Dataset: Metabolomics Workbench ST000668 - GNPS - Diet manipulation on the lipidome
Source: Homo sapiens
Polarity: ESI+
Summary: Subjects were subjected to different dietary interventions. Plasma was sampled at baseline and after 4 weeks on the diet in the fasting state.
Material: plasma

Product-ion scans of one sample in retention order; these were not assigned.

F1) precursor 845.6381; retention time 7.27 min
ProductMz	abundance
184.073	22
185.076	2
752.555	6
783.584	7
784.581	53
786.595	9
787.602	100
845.643	34

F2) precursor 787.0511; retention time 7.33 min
ProductMz	abundance
86.098	2
125.000	5
184.073	100
185.076	11
744.585	10
784.078	4
785.077	3

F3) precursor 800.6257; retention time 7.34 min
ProductMz	abundance
184.073	36
653.545	2
794.604	91
800.615	100

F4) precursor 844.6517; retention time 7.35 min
ProductMz	abundance
184.073	44
185.077	5
786.597	37
813.618	100

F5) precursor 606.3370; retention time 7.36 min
ProductMz	abundance
57.072	5
213.163	6
214.167	5
215.143	13
216.146	11
223.052	32
224.055	15
241.062	9
243.174	6
244.177	6
271.206	28
272.209	37
279.115	100
280.118	81
297.125	14
298.129	13
335.177	64
336.181	87
343.086	10
344.088	9
361.095	6
362.098	5
438.131	5
493.189	5
494.193	17
549.249	5
550.254	29
604.372	11

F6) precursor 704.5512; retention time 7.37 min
ProductMz	abundance
184.073	9
261.222	3
263.238	3
279.113	4
280.117	3
335.258	8
337.274	66
339.287	13
525.464	2
550.260	2
563.540	8
599.501	100
606.317	54
610.329	2
610.587	5
617.512	52
634.540	56

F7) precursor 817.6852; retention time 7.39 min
ProductMz	abundance
184.072	11
361.272	6
387.289	21
392.290	8
418.307	4
637.553	29
759.634	8
770.602	16
778.572	100
817.673	17

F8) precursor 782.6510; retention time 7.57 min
ProductMz	abundance
184.073	92
262.252	25
584.575	12
599.498	3
599.554	5
602.585	46
620.597	6
641.575	6
723.489	4
723.546	10
762.598	4
764.637	100
780.064	4

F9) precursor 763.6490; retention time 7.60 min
ProductMz	abundance
184.073	100
185.076	12
579.530	5
720.558	4
746.603	14
759.630	59
761.149	3

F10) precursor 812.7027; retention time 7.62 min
ProductMz	abundance
184.073	100
185.076	11
624.566	7
748.560	11
788.612	25
794.657	4
799.661	21
807.631	43
810.046	4

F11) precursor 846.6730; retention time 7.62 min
ProductMz	abundance
184.073	53
185.074	5
788.614	35
812.663	100

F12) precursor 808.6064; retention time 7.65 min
ProductMz	abundance
146.981	1
184.072	7
387.288	4
392.292	2
624.566	1
625.514	4
625.566	4
637.551	2
749.508	6
749.559	7
772.618	6
774.651	41
778.573	15
790.654	2
808.597	100

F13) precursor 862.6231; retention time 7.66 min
ProductMz	abundance
184.073	14
790.622	3
808.583	4
808.629	3
848.649	100
862.627	16

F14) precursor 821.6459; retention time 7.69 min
ProductMz	abundance
184.073	13
439.203	6
495.263	33
551.327	30
607.388	40
638.582	6
663.453	100
680.479	8
762.581	13
763.602	31
821.638	92

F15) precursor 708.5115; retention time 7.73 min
ProductMz	abundance
337.275	4
339.288	5
383.138	3
439.202	9
495.266	37
551.329	36
601.519	17
607.390	44
619.527	4
636.555	11
641.510	41
663.453	100
708.511	31

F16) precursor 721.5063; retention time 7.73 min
ProductMz	abundance
59.063	8
184.072	2
339.291	1
439.203	3
495.264	13
551.329	14
579.535	1
580.537	9
601.516	5
607.390	17
619.527	1
636.554	3
641.511	12
663.453	40
708.512	22
721.505	100

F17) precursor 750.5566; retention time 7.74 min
ProductMz	abundance
88.113	2
495.266	6
551.327	7
580.536	11
601.518	3
607.391	10
641.511	7
663.451	21
708.510	13
721.506	100
750.557	25

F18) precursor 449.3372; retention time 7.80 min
ProductMz	abundance
59.062	20
149.023	100
167.033	14
191.069	5
209.081	5
279.158	8
391.284	20
449.335	4

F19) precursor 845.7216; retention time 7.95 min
ProductMz	abundance
184.073	14
652.599	15
750.576	3
776.590	28
787.595	4
787.667	64
809.646	12
835.664	100
845.717	11

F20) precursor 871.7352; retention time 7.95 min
ProductMz	abundance
184.073	38
652.597	6
776.592	14
787.605	9
787.667	100
809.643	7
813.617	2
813.683	83
835.663	55
845.624	3
845.715	14
871.734	14

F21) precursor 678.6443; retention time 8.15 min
ProductMz	abundance
59.063	12
59.075	4
107.049	3
149.024	13
149.060	68
163.112	12
167.035	5
167.070	23
191.067	2
205.119	4
219.178	7
227.128	6
279.157	3
381.301	4
391.283	9
419.349	100
436.346	9
475.412	84
531.442	2
531.472	11
548.503	71
678.653	11

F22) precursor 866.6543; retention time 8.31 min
ProductMz	abundance
184.073	9
640.596	16
764.591	30
801.680	4
823.665	100
866.662	47

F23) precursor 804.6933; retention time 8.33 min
ProductMz	abundance
149.060	7
163.112	2
167.070	3
184.073	25
185.077	9
186.077	6
205.123	1
219.174	1
413.265	5
414.268	5
419.351	41
475.413	48
531.475	6
548.503	35
621.486	2
745.468	2
801.685	2
804.690	100

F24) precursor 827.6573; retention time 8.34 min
ProductMz	abundance
184.073	51
185.077	2
758.565	4
804.688	6
809.653	3
816.657	100
823.664	3

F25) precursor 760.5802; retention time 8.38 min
ProductMz	abundance
184.073	34
550.626	14
758.567	100
760.578	60

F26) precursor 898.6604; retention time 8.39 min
ProductMz	abundance
184.073	7
715.596	3
758.564	3
760.579	3
826.664	12
839.587	13
850.664	100
898.663	92

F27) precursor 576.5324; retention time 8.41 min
ProductMz	abundance
133.079	12
143.015	77
161.026	7
222.123	8
224.129	6
329.214	64
347.223	27
413.279	4
515.370	9
515.404	96
515.430	21
532.389	36
532.432	33
532.474	9
576.529	100

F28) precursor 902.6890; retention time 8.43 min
ProductMz	abundance
184.073	22
782.563	4
810.598	26
842.658	100
902.694	76

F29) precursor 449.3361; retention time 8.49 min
ProductMz	abundance
59.062	19
121.029	2
149.023	100
167.034	12
191.069	3
209.081	2
279.158	5
391.283	11
449.334	2

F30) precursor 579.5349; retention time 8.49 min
ProductMz	abundance
149.023	100
167.033	21
181.049	4
191.071	14
209.080	13
279.160	12
391.286	27
449.341	22
478.381	8
579.527	33

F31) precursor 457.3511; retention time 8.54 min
ProductMz	abundance
189.014	2
203.133	3
216.977	4
264.277	9
301.143	10
383.332	27
413.266	100

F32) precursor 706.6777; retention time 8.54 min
ProductMz	abundance
59.063	64
177.134	3
216.975	6
236.232	12
252.270	22
262.252	15
264.269	85
265.270	3
282.279	15
300.077	6
301.142	8
340.186	5
357.279	5
383.331	24
413.267	93
413.302	4
574.569	5
586.591	17
604.598	84
605.627	3
630.464	7
630.506	7
630.617	100
706.677	82

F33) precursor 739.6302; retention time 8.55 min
ProductMz	abundance
59.062	60
216.974	3
236.236	11
236.250	2
250.251	3
252.266	5
254.248	2
259.025	4
262.255	6
264.269	46
282.277	15
300.091	7
301.134	5
370.354	4
383.332	24
413.265	77
596.611	9
604.599	62
630.472	7
630.616	55
630.669	2
706.595	11
706.621	3
706.679	80
739.633	100

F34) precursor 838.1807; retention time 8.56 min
ProductMz	abundance
654.615	55
655.618	11
778.608	100
779.611	31
784.581	3

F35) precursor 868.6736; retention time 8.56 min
ProductMz	abundance
184.073	10
614.624	2
654.616	16
655.620	12
778.607	27
779.607	23
810.597	6
837.681	74
838.681	100
841.648	2
841.710	48
868.678	32

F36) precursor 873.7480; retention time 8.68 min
ProductMz	abundance
184.074	28
579.532	3
618.614	3
630.620	7
694.682	3
801.682	45
815.697	25
852.683	100
873.753	5

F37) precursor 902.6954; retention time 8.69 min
ProductMz	abundance
184.073	19
801.682	4
815.697	9
852.680	11
876.682	94
902.698	100

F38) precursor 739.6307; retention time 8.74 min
ProductMz	abundance
59.063	10
252.268	1
264.268	6
282.279	1
369.346	1
618.617	4
630.617	9
631.563	1
648.628	32
666.638	11
739.632	100

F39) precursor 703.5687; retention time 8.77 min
ProductMz	abundance
184.073	5
264.267	1
282.278	1
300.289	1
318.298	1
335.219	7
492.401	1
632.631	1
633.577	1
650.642	11
668.651	26
701.318	1
703.563	100

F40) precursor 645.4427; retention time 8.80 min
ProductMz	abundance
149.023	37
167.033	9
191.070	7
209.078	7
209.102	1
228.268	2
250.254	5
252.268	3
264.268	21
268.261	1
279.158	10
282.283	3
345.158	2
391.282	33
401.228	1
589.380	1
600.600	4
600.613	2
618.182	1
618.409	2
618.545	2
618.613	43
645.438	100

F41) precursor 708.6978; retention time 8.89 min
ProductMz	abundance
59.063	32
252.268	2
262.253	3
264.269	34
282.279	5
341.303	2
413.263	2
602.620	2
607.563	17
614.622	9
632.633	92
642.605	2
644.630	6
650.644	18
662.636	4
708.696	100

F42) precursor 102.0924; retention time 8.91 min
ProductMz	abundance
57.073	2
60.047	100
60.084	56
102.093	18

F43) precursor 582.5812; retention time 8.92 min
ProductMz	abundance
149.023	4
149.137	19
251.054	32
492.407	30
582.586	100

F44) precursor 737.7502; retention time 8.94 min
ProductMz	abundance
88.113	33
264.267	3
632.629	17
650.639	7
672.624	83
737.746	100

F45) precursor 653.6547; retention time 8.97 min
ProductMz	abundance
143.015	7
149.023	100
167.032	14
181.045	3
191.068	10
195.013	3
209.078	10
264.269	7
265.271	15
266.274	10
267.280	3
279.156	8
283.278	2
329.216	5
391.283	33
515.415	23
532.394	3
532.424	4
608.635	7
617.632	3
634.640	6
635.642	52
653.653	16

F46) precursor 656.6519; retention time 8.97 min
ProductMz	abundance
149.022	32
167.032	9
191.069	6
209.082	6
219.056	2
219.087	2
254.271	2
254.285	2
264.269	11
265.272	17
266.274	11
267.281	4
279.102	2
279.160	8
283.286	2
284.288	3
329.213	6
391.282	23
515.413	12
532.384	2
617.638	6
633.621	4
633.647	2
634.638	4
635.640	65
653.517	2
653.648	18
656.649	100

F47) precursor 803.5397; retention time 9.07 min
ProductMz	abundance
184.073	29
185.076	2
264.267	5
413.265	35
597.485	3
614.623	4
632.631	43
650.469	3
650.641	7
721.477	4
745.611	2
762.601	37
780.549	32
784.582	100
803.541	13

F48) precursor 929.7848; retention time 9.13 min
ProductMz	abundance
59.063	4
184.073	5
573.485	4
575.506	3
587.467	6
589.481	35
591.493	3
599.503	12
601.517	6
613.481	4
646.647	4
647.460	4
672.625	38
686.555	15
686.639	96
828.686	7
851.712	6
869.715	8
870.638	2
871.694	8
886.586	4
886.650	2
886.745	85
929.784	100

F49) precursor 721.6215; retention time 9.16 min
ProductMz	abundance
59.063	9
317.207	7
367.334	3
369.351	26
411.354	2
412.349	3
439.375	5
440.383	8
467.409	5
468.414	15
496.441	3
530.463	3
580.540	3
645.565	14
645.639	2
685.436	8
685.550	100
685.613	26
721.616	34

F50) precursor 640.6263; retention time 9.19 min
ProductMz	abundance
57.073	1
137.131	1
149.022	18
167.032	4
191.072	4
209.081	5
261.150	1
279.160	4
281.289	1
307.112	1
363.168	1
383.328	4
391.284	11
480.387	2
480.423	1
492.401	4
638.558	1
640.625	100

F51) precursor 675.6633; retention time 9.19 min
ProductMz	abundance
360.352	23
640.626	100
675.663	14
